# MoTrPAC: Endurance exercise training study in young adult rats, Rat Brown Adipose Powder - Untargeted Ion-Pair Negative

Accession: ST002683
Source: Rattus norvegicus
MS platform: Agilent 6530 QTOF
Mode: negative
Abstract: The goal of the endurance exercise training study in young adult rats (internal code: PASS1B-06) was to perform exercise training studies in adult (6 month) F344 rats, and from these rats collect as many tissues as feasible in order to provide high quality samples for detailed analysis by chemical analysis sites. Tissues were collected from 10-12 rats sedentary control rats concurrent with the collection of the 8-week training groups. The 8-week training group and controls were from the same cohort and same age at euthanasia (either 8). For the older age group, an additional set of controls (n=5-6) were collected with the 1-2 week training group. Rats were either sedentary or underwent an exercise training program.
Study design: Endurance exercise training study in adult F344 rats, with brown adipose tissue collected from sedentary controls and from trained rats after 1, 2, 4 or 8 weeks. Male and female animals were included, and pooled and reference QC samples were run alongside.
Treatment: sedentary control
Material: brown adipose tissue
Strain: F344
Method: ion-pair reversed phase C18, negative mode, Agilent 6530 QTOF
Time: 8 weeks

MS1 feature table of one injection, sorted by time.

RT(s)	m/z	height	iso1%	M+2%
895	496.143	5.8e3	-	-
895	581.121	4.0e3	-	-
895	568.315	3.8e3	-	-
895	666.098	3.4e3	49	-
896	303.233	7.2e3	21	-
896	594.301	6.5e3	41	-
896	758.336	6.1e3	38	-
896	843.313	5.6e3	-	-
896	835.513	5.1e3	-	-
896	1026.322	4.9e3	44	-
896	850.468	4.4e3	-	-
896	928.290	3.8e3	54	-
896	694.234	3.5e3	31	-
896	367.217	3.1e3	-	-
896	1013.268	3.0e3	-	-
896	1098.247	2.5e3	-	-
896	506.350	2.5e3	-	-
896	764.256	2.5e3	-	-
896	779.212	2.5e3	-	-
896	467.309	2.3e3	-	-
896	639.411	2.1e3	-	-
897	811.515	9.1e3	54	-
897	972.371	8.9e3	59	22
897	609.256	7.7e3	32	-
897	1002.322	7.2e3	49	25
897	714.295	5.5e3	37	-
897	892.516	5.5e3	53	-
897	435.211	4.6e3	-	-
897	944.941	2.9e3	-	-
897	852.586	2.6e3	-	-
897	706.288	2.5e3	-	-
897	552.274	2.5e3	-	-
897	509.324	2.4e3	54	-
897	799.276	2.2e3	-	-
898	482.349	6.3e3	27	-
898	833.497	4.8e3	52	-
898	740.257	4.5e3	-	-
898	161.093	3.4e3	-	-
898	205.083	3.3e3	-	-
898	825.234	3.1e3	-	-
898	986.607	3.0e3	79	-
898	1038.470	3.0e3	-	-
898	568.325	2.4e3	-	-
898	918.476	2.2e3	-	-
899	526.294	9.8e3	-	-
899	1043.611	9.3e3	51	-
899	670.235	8.3e3	28	-
899	1148.653	8.0e3	62	27
899	687.325	6.8e3	38	-
899	528.277	5.7e3	-	-
899	953.496	5.5e3	63	-
899	755.212	5.2e3	-	-
899	1091.646	5.1e3	59	-
899	684.351	4.6e3	45	-
899	1030.209	4.5e3	37	-
899	840.190	4.0e3	-	-
899	485.324	4.0e3	39	-
899	1128.589	3.8e3	-	-
899	1001.564	2.4e3	-	-
900	945.232	7.4e3	31	-
900	631.336	4.5e3	-	-
900	826.228	4.0e3	-	-
900	1114.628	3.5e3	-	-
900	1115.186	3.3e3	-	-
900	854.503	2.6e3	-	-
901	1124.652	1.0e4	65	27
901	557.363	9.9e3	44	-
901	1019.612	9.0e3	50	19
901	543.306	8.2e3	-	-
901	741.246	5.9e3	-	-
901	540.330	5.1e3	29	-
901	620.358	4.7e3	-	-
901	1104.588	3.9e3	48	-
901	911.203	2.7e3	-	-
901	970.353	2.7e3	43	-
901	1074.318	2.6e3	55	-
901	546.288	2.3e3	-	-
902	995.610	1.1e4	59	20
902	646.233	5.9e3	27	-
902	844.516	5.7e3	-	-
902	1090.622	5.1e3	-	-
902	1080.587	4.8e3	-	-
902	558.291	4.4e3	35	-
902	731.211	3.7e3	35	-
902	1165.567	3.5e3	44	-
903	1006.209	8.5e3	38	12
903	660.349	8.4e3	39	-
903	522.294	6.5e3	38	-
903	271.228	4.3e3	-	-
903	1097.676	4.0e3	-	-
903	830.501	4.0e3	-	-
903	504.310	3.9e3	-	-
903	816.187	3.5e3	-	-
904	858.532	8.0e3	51	22
904	1091.186	4.9e3	41	-
904	1176.161	4.3e3	39	-
904	349.205	3.8e3	-	-
904	943.509	3.6e3	52	-
904	519.366	2.4e3	-	-
904	62.986	2.4e3	-	-
